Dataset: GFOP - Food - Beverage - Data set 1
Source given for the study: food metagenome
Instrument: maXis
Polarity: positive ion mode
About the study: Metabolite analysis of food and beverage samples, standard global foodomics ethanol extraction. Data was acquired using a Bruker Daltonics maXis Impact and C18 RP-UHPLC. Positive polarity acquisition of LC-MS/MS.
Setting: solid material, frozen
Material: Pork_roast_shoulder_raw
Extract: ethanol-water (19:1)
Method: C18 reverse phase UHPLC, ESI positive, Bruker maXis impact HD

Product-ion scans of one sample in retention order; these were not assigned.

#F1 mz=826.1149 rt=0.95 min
**s [over 40%]** 622.029
**m [10 to 40%]** 623.035; 205.096; 188.070
**w [up to 10%]** 203.053

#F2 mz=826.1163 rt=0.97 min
**s [over 40%]** 622.029
**m [10 to 40%]** 623.033; 205.098; 188.070

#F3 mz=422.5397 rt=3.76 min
**s [over 40%]** 167.020; 149.011; 131.001
**m [10 to 40%]** 110.072; 86.096

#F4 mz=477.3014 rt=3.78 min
**s [over 40%]** 197.128; 169.132; 129.102
**m [10 to 40%]** 463.289; 462.791; 416.260; 394.251; 393.249; 296.193; 294.181; 271.178; 257.160; 226.117; 216.134; 198.129; 183.149; 175.119; 170.139; 155.084; 84.083; 70.067
**w [up to 10%]** 126.052

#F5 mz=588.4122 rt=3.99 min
**s [over 40%]** 588.410
**w [up to 10%]** 558.010; 475.984; 357.198; 298.180; 244.093; 169.138; 149.017; 86.097; 70.068

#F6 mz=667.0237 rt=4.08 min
**s [over 40%]** 622.030
**m [10 to 40%]** 623.033; 213.085; 185.095
**w [up to 10%]** 629.324; 310.139; 129.101; 120.080

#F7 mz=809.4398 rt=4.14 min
**s [over 40%]** 809.443; 378.203; 197.129; 169.134
**m [10 to 40%]** 620.844; 612.342; 611.833; 465.233; 379.205; 281.150; 211.144; 185.089
**w [up to 10%]** 669.370; 621.346; 568.328; 567.356; 541.807; 466.238; 339.240; 284.161; 183.148; 70.066

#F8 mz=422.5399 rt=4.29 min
**s [over 40%]** 167.025; 149.012; 131.000
**m [10 to 40%]** 307.493; 306.496

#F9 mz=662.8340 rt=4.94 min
**s [over 40%]** 622.028
**m [10 to 40%]** 521.309; 389.186; 325.188; 303.103; 197.131; 188.068; 174.059; 169.133; 146.062
**w [up to 10%]** 623.028; 522.307; 416.181; 393.240; 371.173; 292.126; 214.155; 205.098; 175.060; 102.055

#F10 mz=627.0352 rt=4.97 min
**s [over 40%]** 624.031
**m [10 to 40%]** 625.035; 623.029
**w [up to 10%]** 623.926; 622.026; 542.010; 541.001; 477.997; 314.132; 226.117; 143.117

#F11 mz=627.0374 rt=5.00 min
**s [over 40%]** 624.035
**m [10 to 40%]** 625.039; 623.032; 542.012
**w [up to 10%]** 622.027; 479.993; 477.994

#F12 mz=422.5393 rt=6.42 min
**s [over 40%]** 167.021; 149.014; 131.000
**m [10 to 40%]** 385.513; 376.509
